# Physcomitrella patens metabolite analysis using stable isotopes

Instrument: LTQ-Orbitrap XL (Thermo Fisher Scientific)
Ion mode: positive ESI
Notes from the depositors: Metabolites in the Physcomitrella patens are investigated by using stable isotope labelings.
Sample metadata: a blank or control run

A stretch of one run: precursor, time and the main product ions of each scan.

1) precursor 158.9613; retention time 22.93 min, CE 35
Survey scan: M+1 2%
High [above 20% of base peak]: 97.036
Mid [5-20%]: 107.091, 115.051, 117.005, 118.048, 129.071
Low [below 5%]: 100.958

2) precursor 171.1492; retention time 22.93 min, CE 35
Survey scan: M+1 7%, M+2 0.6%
High [above 20% of base peak]: 153.175
Mid [5-20%]: 83.108, 111.141, 127.114, 129.131, 135.087, 150.011
Low [below 5%]: 77.020, 85.005, 93.037, 103.061, 125.963, 147.886

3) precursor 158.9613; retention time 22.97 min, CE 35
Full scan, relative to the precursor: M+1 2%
High [above 20% of base peak]: 97.035, 115.026
Mid [5-20%]: 117.027, 117.990, 128.948
Low [below 5%]: 101.013, 107.059

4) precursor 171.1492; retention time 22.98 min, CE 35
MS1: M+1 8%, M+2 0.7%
High [above 20% of base peak]: 109.149, 125.108, 130.168, 143.156, 153.172
Mid [5-20%]: 125.918, 150.125, 154.145
Low [below 5%]: 86.014, 90.044, 103.042, 113.957, 149.123, 168.117

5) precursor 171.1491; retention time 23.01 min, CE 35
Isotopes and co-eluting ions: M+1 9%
High [above 20% of base peak]: 129.152, 130.037, 135.136, 153.103
Mid [5-20%]: 111.140, 125.128, 141.122, 143.102, 156.138, 158.916
Low [below 5%]: 67.101, 99.114, 100.134, 148.143, 166.146

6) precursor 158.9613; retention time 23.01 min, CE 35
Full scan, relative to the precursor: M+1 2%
High [above 20% of base peak]: 97.049
Mid [5-20%]: 114.995, 117.060, 117.983, 129.074
Low [below 5%]: 101.064, 106.970

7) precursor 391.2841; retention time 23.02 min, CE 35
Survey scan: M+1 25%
High [above 20% of base peak]: 149.054, 279.082
Mid [5-20%]: 167.061
Low [below 5%]: 259.298, 259.928, 373.031

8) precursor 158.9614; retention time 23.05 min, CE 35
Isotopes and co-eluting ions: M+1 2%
High [above 20% of base peak]: 97.062
Mid [5-20%]: 114.935, 117.054, 118.077, 128.992
Low [below 5%]: 100.961, 107.084

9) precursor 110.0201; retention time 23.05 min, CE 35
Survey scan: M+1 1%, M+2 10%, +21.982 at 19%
High [above 20% of base peak]: 104.891, 107.028
Mid [5-20%]: 95.096

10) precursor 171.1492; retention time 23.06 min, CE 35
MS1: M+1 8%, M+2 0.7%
High [above 20% of base peak]: 130.093
Mid [5-20%]: 107.002, 129.104, 135.151, 141.162, 143.074, 147.071, 162.177
Low [below 5%]: 77.079, 94.100, 112.988, 115.135, 128.103, 130.907, 143.908, 147.984, 159.894

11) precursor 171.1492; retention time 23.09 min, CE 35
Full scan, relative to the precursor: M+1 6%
High [above 20% of base peak]: 89.122
Mid [5-20%]: 153.134
Low [below 5%]: 130.130

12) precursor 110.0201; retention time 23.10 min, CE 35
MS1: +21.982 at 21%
High [above 20% of base peak]: 89.610, 98.403

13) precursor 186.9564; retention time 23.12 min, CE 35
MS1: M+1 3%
High [above 20% of base peak]: 114.980, 124.987, 145.963
Mid [5-20%]: 97.049, 128.985, 142.997, 163.943
Low [below 5%]: 142.114, 147.007, 169.030

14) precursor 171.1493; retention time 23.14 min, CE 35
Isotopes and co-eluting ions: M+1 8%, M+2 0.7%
High [above 20% of base peak]: 153.103
Mid [5-20%]: 143.051, 152.188
Low [below 5%]: 89.992, 98.902, 99.958, 111.144, 139.154, 151.115, 153.875

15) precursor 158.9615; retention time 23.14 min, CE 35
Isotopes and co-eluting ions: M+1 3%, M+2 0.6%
High [above 20% of base peak]: 97.047
Mid [5-20%]: 115.095, 117.015, 118.020, 129.047
Low [below 5%]: 101.045

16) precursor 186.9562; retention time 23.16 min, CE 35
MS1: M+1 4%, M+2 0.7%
High [above 20% of base peak]: 115.021, 125.034, 143.024, 145.983
Mid [5-20%]: 97.063, 129.047, 164.028, 169.135
Low [below 5%]: 88.118, 142.061, 147.042

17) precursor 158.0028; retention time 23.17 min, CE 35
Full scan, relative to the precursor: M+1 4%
High [above 20% of base peak]: 107.007, 117.003
Low [below 5%]: 114.030

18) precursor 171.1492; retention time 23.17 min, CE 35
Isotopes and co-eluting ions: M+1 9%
High [above 20% of base peak]: 130.155, 153.188
Low [below 5%]: 86.056, 115.001, 151.113, 156.112

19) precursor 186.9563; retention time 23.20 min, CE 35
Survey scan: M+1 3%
High [above 20% of base peak]: 115.019, 125.051, 145.992
Mid [5-20%]: 97.039, 129.043, 143.038, 163.970, 169.112
Low [below 5%]: 142.134, 144.086, 147.053

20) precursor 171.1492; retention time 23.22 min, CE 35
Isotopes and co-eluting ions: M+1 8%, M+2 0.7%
High [above 20% of base peak]: 130.068, 153.071
Mid [5-20%]: 98.049, 115.141, 125.140, 129.171, 141.157, 150.183, 158.998, 162.061
Low [below 5%]: 85.038, 97.045, 126.144, 151.045, 167.910

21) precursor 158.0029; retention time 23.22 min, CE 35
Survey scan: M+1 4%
High [above 20% of base peak]: 106.994, 117.052

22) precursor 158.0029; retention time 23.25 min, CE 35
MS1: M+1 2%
High [above 20% of base peak]: 107.035, 117.063

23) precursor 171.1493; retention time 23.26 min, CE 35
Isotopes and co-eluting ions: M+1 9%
High [above 20% of base peak]: 130.081, 143.173, 153.168
Mid [5-20%]: 83.114, 97.064, 101.111, 109.081, 111.127, 125.151, 128.973, 162.024
Low [below 5%]: 89.931, 92.103, 93.047, 113.963, 142.178, 156.069

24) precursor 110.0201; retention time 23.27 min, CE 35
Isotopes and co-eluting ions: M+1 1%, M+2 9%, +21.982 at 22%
High [above 20% of base peak]: 105.018, 106.907, 108.016

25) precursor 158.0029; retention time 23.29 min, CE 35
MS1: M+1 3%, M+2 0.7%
High [above 20% of base peak]: 107.036, 117.047

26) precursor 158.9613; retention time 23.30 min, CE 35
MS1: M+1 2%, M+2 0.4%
High [above 20% of base peak]: 97.021, 114.932
Mid [5-20%]: 117.050, 118.030, 129.093
Low [below 5%]: 101.034, 107.129

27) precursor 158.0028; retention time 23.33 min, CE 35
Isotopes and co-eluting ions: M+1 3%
High [above 20% of base peak]: 107.049, 117.064

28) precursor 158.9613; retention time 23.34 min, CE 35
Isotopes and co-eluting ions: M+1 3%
High [above 20% of base peak]: 97.068, 115.099
Mid [5-20%]: 117.054, 118.064, 129.088
Low [below 5%]: 100.971

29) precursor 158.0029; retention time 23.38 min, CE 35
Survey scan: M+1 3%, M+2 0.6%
High [above 20% of base peak]: 107.029, 117.066

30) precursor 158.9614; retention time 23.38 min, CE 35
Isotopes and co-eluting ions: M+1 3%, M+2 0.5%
High [above 20% of base peak]: 97.022
Mid [5-20%]: 115.059, 117.003, 118.110, 129.107
Low [below 5%]: 101.061, 107.054

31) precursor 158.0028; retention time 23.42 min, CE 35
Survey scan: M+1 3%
High [above 20% of base peak]: 107.055, 117.045

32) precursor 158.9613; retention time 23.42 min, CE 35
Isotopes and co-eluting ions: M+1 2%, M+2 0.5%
High [above 20% of base peak]: 97.084
Mid [5-20%]: 114.958, 117.042, 118.030, 129.096
Low [below 5%]: 101.000, 107.101

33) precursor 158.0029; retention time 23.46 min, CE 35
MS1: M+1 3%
High [above 20% of base peak]: 107.051, 117.044

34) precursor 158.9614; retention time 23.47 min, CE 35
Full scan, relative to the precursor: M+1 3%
High [above 20% of base peak]: 97.078, 115.023
Mid [5-20%]: 117.048, 118.033, 128.996
Low [below 5%]: 101.135, 107.068

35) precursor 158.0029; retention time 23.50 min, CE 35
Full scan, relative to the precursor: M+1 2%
High [above 20% of base peak]: 107.022, 117.051

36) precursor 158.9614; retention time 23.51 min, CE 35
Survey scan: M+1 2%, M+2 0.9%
High [above 20% of base peak]: 97.073
Mid [5-20%]: 115.012, 117.084, 118.076, 129.010
Low [below 5%]: 100.927, 107.095

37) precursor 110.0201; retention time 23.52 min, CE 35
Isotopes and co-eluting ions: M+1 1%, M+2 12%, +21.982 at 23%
High [above 20% of base peak]: 89.744
Mid [5-20%]: 98.446

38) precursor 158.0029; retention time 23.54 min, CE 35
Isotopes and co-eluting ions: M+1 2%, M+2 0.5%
High [above 20% of base peak]: 107.020, 117.074

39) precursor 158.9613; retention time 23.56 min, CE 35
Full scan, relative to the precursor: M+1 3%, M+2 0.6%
High [above 20% of base peak]: 97.056
Mid [5-20%]: 115.055, 117.052, 118.047, 129.034
Low [below 5%]: 101.087, 107.112

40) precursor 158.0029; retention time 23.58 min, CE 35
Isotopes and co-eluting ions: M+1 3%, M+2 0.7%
High [above 20% of base peak]: 107.005, 117.025
